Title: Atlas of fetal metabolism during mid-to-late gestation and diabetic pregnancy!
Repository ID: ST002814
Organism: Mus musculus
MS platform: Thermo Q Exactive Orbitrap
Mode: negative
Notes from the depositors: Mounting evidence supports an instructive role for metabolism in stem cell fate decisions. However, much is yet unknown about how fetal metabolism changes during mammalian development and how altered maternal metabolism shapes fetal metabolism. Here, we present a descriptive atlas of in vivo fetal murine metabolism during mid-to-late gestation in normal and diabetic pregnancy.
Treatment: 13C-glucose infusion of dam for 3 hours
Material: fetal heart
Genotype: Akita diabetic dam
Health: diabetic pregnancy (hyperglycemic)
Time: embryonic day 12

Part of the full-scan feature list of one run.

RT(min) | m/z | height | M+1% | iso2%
23.92 | 82.0284 | 8.3e3 | - | -
23.92 | 160.8912 | 8.0e3 | - | -
23.92 | 94.0284 | 7.8e3 | - | -
23.92 | 138.0546 | 7.7e3 | - | -
23.92 | 357.3001 | 7.7e3 | - | -
23.98 | 396.0245 | 3.9e4 | - | -
23.98 | 182.9454 | 2.7e4 | - | -
23.98 | 186.9323 | 2.4e4 | - | -
23.98 | 184.9424 | 9.3e3 | - | -
23.98 | 225.0761 | 8.6e3 | - | -
23.98 | 309.1703 | 8.4e3 | - | -
24.04 | 182.8968 | 4.3e4 | - | -
24.04 | 374.0428 | 1.3e4 | - | -
24.04 | 288.1208 | 1.2e4 | - | -
24.04 | 136.9408 | 9.7e3 | - | -
24.04 | 135.9609 | 8.3e3 | - | -
24.10 | 166.0748 | 2.4e4 | - | -
24.10 | 124.0059 | 1.1e4 | - | -
24.10 | 294.1783 | 9.3e3 | - | -
24.10 | 253.1438 | 8.9e3 | - | -
24.10 | 270.2513 | 8.2e3 | - | -
24.10 | 168.0651 | 7.9e3 | - | -
24.10 | 215.1641 | 7.8e3 | - | -
24.10 | 483.1049 | 7.5e3 | - | -
24.16 | 182.9873 | 8.9e4 | - | -
24.16 | 182.9961 | 4.0e4 | - | -
24.16 | 166.0456 | 2.3e4 | - | -
24.16 | 109.9405 | 1.2e4 | - | -
24.16 | 166.0824 | 1.2e4 | - | -
24.16 | 141.9363 | 1.1e4 | - | -
24.22 | 182.9426 | 1.8e4 | - | -
24.22 | 223.1329 | 1.0e4 | - | -
24.22 | 320.8944 | 1.0e4 | - | -
24.22 | 166.1105 | 9.6e3 | - | -
24.22 | 410.0408 | 8.6e3 | - | -
24.22 | 211.1327 | 7.9e3 | - | -
24.22 | 168.1016 | 7.6e3 | - | -
24.28 | 167.0525 | 2.2e4 | - | -
24.28 | 186.5168 | 1.2e4 | - | -
24.28 | 195.1017 | 9.7e3 | - | -
24.28 | 184.9767 | 8.8e3 | - | -
24.28 | 166.0685 | 8.6e3 | - | -
24.34 | 182.9381 | 6.0e4 | - | -
24.34 | 116.9056 | 9.9e3 | - | -
24.34 | 146.9859 | 8.3e3 | - | -
24.34 | 134.9717 | 7.8e3 | - | -
24.41 | 332.0639 | 1.3e4 | - | -
24.41 | 244.1699 | 9.7e3 | - | -
24.41 | 258.1128 | 9.6e3 | - | -
24.41 | 238.1208 | 7.8e3 | - | -
24.47 | 166.0647 | 2.0e4 | - | -
24.47 | 184.0969 | 1.2e4 | - | -
24.47 | 275.0917 | 1.0e4 | - | -
24.47 | 179.0702 | 8.2e3 | - | -
24.47 | 213.1123 | 8.0e3 | - | -
24.47 | 224.0119 | 7.8e3 | - | -
24.52 | 279.2322 | 1.0e4 | - | -
24.52 | 432.0219 | 8.2e3 | - | -
24.58 | 184.9868 | 3.6e4 | - | -
24.58 | 258.9203 | 1.6e4 | - | -
24.58 | 276.9310 | 1.3e4 | - | -
24.58 | 181.0855 | 1.0e4 | - | -
24.58 | 241.1801 | 1.0e4 | - | -
24.58 | 221.1173 | 8.7e3 | - | -
24.58 | 244.9846 | 8.4e3 | - | -
24.58 | 305.2147 | 8.2e3 | - | -
24.64 | 95.0124 | 9.2e3 | - | -
24.64 | 208.0970 | 9.1e3 | - | -
24.70 | 184.9468 | 1.4e4 | - | -
24.70 | 248.5809 | 1.1e4 | - | -
24.70 | 101.0342 | 7.5e3 | - | -
24.76 | 180.1019 | 7.7e3 | - | -
24.76 | 215.1642 | 7.6e3 | - | -
24.82 | 182.8985 | 5.4e4 | - | -
24.82 | 183.0303 | 4.5e4 | - | -
24.82 | 184.8931 | 1.9e4 | - | -
24.82 | 165.9965 | 1.5e4 | - | -
24.82 | 154.0495 | 7.6e3 | - | -
24.88 | 340.2023 | 9.5e3 | - | -
24.88 | 136.0391 | 9.4e3 | - | -
24.88 | 184.9766 | 9.4e3 | - | -
24.88 | 139.0750 | 8.8e3 | - | -
24.88 | 242.2198 | 8.4e3 | - | -
24.88 | 140.0339 | 8.1e3 | - | -
24.88 | 227.1279 | 8.1e3 | - | -
24.94 | 112.0026 | 8.6e3 | - | -
25.00 | 184.9514 | 2.9e4 | - | -
25.06 | 94.9915 | 3.1e4 | - | -
25.06 | 207.1129 | 8.5e3 | - | -
25.12 | 182.9792 | 3.2e4 | - | -
25.12 | 184.9422 | 9.3e3 | - | -
25.12 | 439.1151 | 8.3e3 | - | -
25.18 | 83.0236 | 1.1e4 | - | -
25.18 | 410.0410 | 1.0e4 | - | -
25.18 | 309.1702 | 9.8e3 | - | -
25.18 | 110.0596 | 8.7e3 | - | -
25.18 | 443.1489 | 8.0e3 | - | -
25.24 | 182.9966 | 3.6e4 | - | -
25.24 | 197.9566 | 1.0e4 | - | -
25.30 | 219.9389 | 7.5e3 | - | -
25.36 | 183.0282 | 5.4e4 | - | -
25.36 | 139.0055 | 3.3e4 | - | -
25.36 | 169.1218 | 1.4e4 | - | -
25.36 | 412.9852 | 9.1e3 | - | -
25.41 | 182.9300 | 4.6e4 | - | -
25.41 | 184.9368 | 3.4e4 | - | -
25.41 | 166.0245 | 1.3e4 | - | -
25.41 | 241.1802 | 9.0e3 | - | -
25.41 | 194.1177 | 8.9e3 | - | -
25.41 | 155.0335 | 8.9e3 | - | -
25.41 | 211.0966 | 8.3e3 | - | -
25.41 | 227.1643 | 7.5e3 | - | -
25.47 | 167.0524 | 2.7e4 | - | -
25.47 | 77.0130 | 2.1e4 | - | -
25.47 | 184.9482 | 1.2e4 | - | -
25.47 | 392.0305 | 7.8e3 | - | -
25.53 | 106.0396 | 4.4e4 | - | -
25.53 | 252.1343 | 8.1e3 | - | -
25.58 | 184.9256 | 1.1e4 | - | -
25.64 | 183.0028 | 9.2e3 | - | -
25.64 | 241.1437 | 8.9e3 | - | -
25.70 | 135.0285 | 9.3e3 | - | -
25.70 | 286.0122 | 7.8e3 | - | -
25.70 | 224.0119 | 7.5e3 | - | -
25.76 | 166.0312 | 3.0e4 | - | -
25.76 | 156.0111 | 9.4e3 | - | -
25.76 | 112.0026 | 9.0e3 | - | -
25.76 | 288.0573 | 7.6e3 | - | -
25.93 | 223.0275 | 1.1e4 | - | -
25.99 | 182.9275 | 2.2e4 | - | -
26.05 | 166.0458 | 3.0e4 | - | -
26.05 | 166.0822 | 1.1e4 | - | -
26.05 | 149.0230 | 8.3e3 | - | -
26.11 | 166.0664 | 1.7e4 | - | -
26.11 | 139.0134 | 7.7e3 | - | -
26.17 | 79.9555 | 3.9e4 | - | -
26.17 | 166.0761 | 3.5e4 | - | -
26.17 | 75.0144 | 7.6e3 | - | -
26.22 | 269.1389 | 8.0e3 | - | -
26.22 | 225.1235 | 7.9e3 | - | -
26.28 | 182.9562 | 8.3e4 | - | -
26.28 | 146.9247 | 2.4e4 | - | -
26.34 | 182.9347 | 1.0e5 | - | -
26.34 | 182.8963 | 4.9e4 | - | -
26.34 | 166.0287 | 3.5e4 | - | -
26.34 | 184.9312 | 3.2e4 | - | -
26.34 | 165.9961 | 1.4e4 | - | -
26.34 | 461.1588 | 8.8e3 | - | -
26.46 | 77.0130 | 2.0e4 | - | -
26.46 | 165.9965 | 1.4e4 | - | -
26.46 | 198.0758 | 7.7e3 | - | -
26.51 | 106.0396 | 4.8e4 | - | -
26.51 | 227.1643 | 7.5e3 | - | -
26.57 | 182.9374 | 9.8e4 | - | -
26.57 | 166.0308 | 3.4e4 | - | -
26.57 | 139.0056 | 3.3e4 | - | -
26.57 | 166.0461 | 2.8e4 | - | -
26.62 | 182.9823 | 2.9e4 | - | -
26.62 | 184.9772 | 8.8e3 | - | -
26.68 | 166.0645 | 1.6e4 | - | -
26.68 | 83.0236 | 1.1e4 | - | -
26.68 | 252.1345 | 9.0e3 | - | -
26.74 | 296.2585 | 7.9e3 | - | -
26.86 | 184.9860 | 2.8e4 | - | -
26.86 | 412.9855 | 8.5e3 | - | -
26.86 | 112.0026 | 7.7e3 | - | -
26.91 | 166.0286 | 3.4e4 | - | -
26.91 | 294.1783 | 7.4e3 | - | -
26.97 | 182.9300 | 3.6e4 | - | -
26.97 | 216.0496 | 8.3e3 | - | -
26.97 | 155.0811 | 7.9e3 | - | -
26.97 | 120.9708 | 7.8e3 | - | -
27.14 | 79.9555 | 3.6e4 | - | -
27.19 | 182.9979 | 3.9e4 | - | -
27.19 | 184.9483 | 1.2e4 | - | -
27.19 | 184.9959 | 1.1e4 | - | -
27.26 | 182.9375 | 9.2e4 | - | -
27.26 | 116.9270 | 7.1e4 | - | -
27.26 | 182.8976 | 6.2e4 | - | -
27.26 | 170.0939 | 8.1e3 | - | -
27.26 | 238.1207 | 7.7e3 | - | -
27.37 | 279.2322 | 8.4e3 | - | -
27.54 | 124.0026 | 8.9e3 | - | -
27.54 | 183.0025 | 8.4e3 | - | -
27.65 | 87.0186 | 8.0e3 | - | -
